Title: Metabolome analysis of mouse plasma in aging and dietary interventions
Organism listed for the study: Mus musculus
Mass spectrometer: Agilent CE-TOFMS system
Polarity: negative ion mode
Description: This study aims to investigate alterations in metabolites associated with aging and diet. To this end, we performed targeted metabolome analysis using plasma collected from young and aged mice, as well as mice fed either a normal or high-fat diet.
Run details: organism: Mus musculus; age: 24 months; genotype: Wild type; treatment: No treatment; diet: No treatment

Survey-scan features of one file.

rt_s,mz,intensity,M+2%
330,96.969,1.4e3,-
331,60.148,7.2e3,-
332,119.937,6.5e3,-
332,58.971,4.1e3,-
332,60.931,2.6e3,-
332,118.210,2.0e3,-
332,94.995,1.4e3,-
332,58.731,4.0e3,-
332,61.090,3.0e3,-
332,121.329,2.0e3,-
332,344.977,1.5e3,-
332,73.030,1.4e3,-
333,60.446,4.5e3,-
334,92.481,2.0e3,-
334,61.554,1.7e3,-
334,121.182,2.3e3,-
335,144.996,2.3e3,-
335,118.958,1.7e3,-
335,121.714,1.4e3,-
336,61.281,2.1e3,-
336,61.358,1.9e3,-
336,94.992,1.4e3,-
337,60.668,3.3e3,-
337,92.666,1.4e3,-
338,92.314,3.4e3,-
339,92.162,5.6e3,-
339,118.085,1.9e3,-
340,119.828,8.5e3,-
340,194.988,2.4e3,-
340,121.945,1.4e3,-
340,58.762,4.0e3,-
340,61.605,1.7e3,-
340,118.768,1.6e3,-
341,121.227,2.2e3,-
342,121.330,2.0e3,-
342,118.584,1.9e3,-
342,92.190,4.6e3,-
342,61.737,1.4e3,-
343,60.772,3.1e3,-
343,60.926,2.4e3,-
343,61.190,2.3e3,-
343,121.330,2.0e3,-
343,96.973,1.6e3,-
343,92.721,1.4e3,-
344,59.886,8.2e3,-
344,118.958,1.7e3,-
345,118.983,1.6e3,-
346,60.121,8.8e3,-
346,118.426,2.0e3,-
347,122.041,2.6e3,-
347,121.650,1.5e3,-
348,58.847,3.9e3,-
348,61.126,2.5e3,-
348,120.173,7.3e3,-
348,120.472,4.1e3,-
348,122.099,1.4e3,-
349,121.624,1.6e3,-
350,120.242,5.9e3,-
351,118.615,1.7e3,-
352,119.745,9.9e3,-
352,106.025,2.1e3,-
352,120.869,2.4e3,-
352,118.552,1.8e3,-
356,60.184,6.7e3,-
356,118.933,1.9e3,-
356,61.691,1.6e3,-
356,58.811,4.2e3,-
356,92.559,1.8e3,-
357,58.829,4.0e3,-
357,152.059,2.0e3,-
357,86.003,1.5e3,-
358,194.988,2.7e3,-
358,123.993,1.8e3,-
358,94.991,1.4e3,-
358,117.985,1.7e3,-
359,58.785,4.0e3,-
359,92.291,3.6e3,-
360,60.143,7.0e3,-
360,60.166,6.9e3,-
360,120.421,4.4e3,-
360,118.047,1.8e3,-
360,61.600,1.5e3,-
360,121.759,1.5e3,-
361,120.843,2.5e3,-
362,120.173,7.2e3,-
362,118.210,1.9e3,-
362,92.218,4.4e3,-
362,58.713,4.1e3,-
362,58.892,3.9e3,-
362,121.528,1.7e3,-
362,61.559,1.6e3,-
363,118.110,2.0e3,-
363,118.059,1.7e3,-
364,120.741,2.9e3,-
364,118.071,1.8e3,-
364,61.436,1.8e3,-
364,58.798,4.0e3,-
364,61.094,3.1e3,-
364,194.988,2.2e3,-
365,118.932,1.6e3,-
366,144.996,2.4e3,-
366,120.933,2.4e3,-
366,118.552,1.9e3,-
366,58.473,1.7e3,-
366,60.844,2.7e3,-
366,60.935,2.5e3,-
367,60.663,3.2e3,-
368,59.895,7.9e3,-
368,120.319,5.2e3,-
368,120.677,3.1e3,-
368,118.578,1.7e3,-
368,121.650,1.5e3,-
368,121.894,1.4e3,-
369,60.211,6.3e3,-
370,92.314,3.2e3,-
370,61.235,2.2e3,-
370,94.991,1.5e3,-
370,61.811,1.4e3,-
372,121.804,1.5e3,-
372,60.749,2.9e3,-
372,121.201,2.2e3,-
372,118.286,1.9e3,-
372,92.582,1.9e3,-
372,118.666,1.7e3,-
374,119.860,7.7e3,-
374,121.239,2.1e3,-
374,61.094,3.1e3,-
374,120.766,2.7e3,-
374,106.021,2.1e3,-
375,58.972,4.3e3,-
375,118.971,1.8e3,-
375,118.743,1.6e3,-
375,65.997,1.4e3,-
376,58.753,4.2e3,-
376,72.997,1.4e3,-
376,120.612,3.4e3,-
376,60.718,3.1e3,-
376,194.984,2.5e3,-
376,118.129,1.9e3,-
376,118.933,1.8e3,-
377,61.285,2.2e3,-
378,92.487,2.3e3,-
378,180.087,1.4e3,-
380,60.333,5.0e3,-
380,121.304,2.1e3,-
380,117.959,1.4e3,-
382,60.184,6.9e3,-
382,61.390,1.8e3,-
383,60.459,4.1e3,-
383,58.905,4.0e3,-
383,124.036,2.8e3,-
383,194.989,2.5e3,-
383,118.318,2.0e3,-
383,682.031,1.6e3,-
383,61.582,1.6e3,-
383,121.823,1.4e3,-
384,59.913,7.9e3,-
384,60.573,3.6e3,-
384,61.094,3.1e3,-
384,60.166,6.8e3,-
384,120.594,3.3e3,-
384,60.682,3.2e3,-
384,60.754,3.1e3,-
385,92.162,9.8e3,-
386,194.984,2.5e3,-
386,118.743,1.6e3,-
386,77.022,1.6e3,-
387,59.931,7.5e3,-
388,61.235,2.3e3,-
388,121.310,2.0e3,-
388,92.251,4.1e3,-
389,119.892,7.1e3,-
389,152.064,2.1e3,-
389,121.419,1.9e3,-
389,118.964,1.7e3,-
390,72.993,1.6e3,-
390,121.945,1.4e3,-
391,120.459,4.1e3,-
391,60.563,3.7e3,-
391,60.609,3.4e3,-
391,61.299,2.1e3,-
391,61.345,1.9e3,-
391,121.470,1.7e3,-
391,118.755,1.5e3,-
392,60.736,3.0e3,-
392,118.527,1.7e3,-
393,92.190,5.2e3,-
393,194.989,2.4e3,-
393,121.566,1.7e3,-
394,120.491,3.9e3,-
394,89.024,1.3e3,-
395,120.173,7.4e3,-
395,73.028,1.4e3,-
396,119.898,7.1e3,-
396,121.637,1.6e3,-
397,60.206,6.2e3,-
397,60.863,2.8e3,-
397,121.137,2.7e3,-
397,91.035,1.6e3,-
398,118.742,1.8e3,-
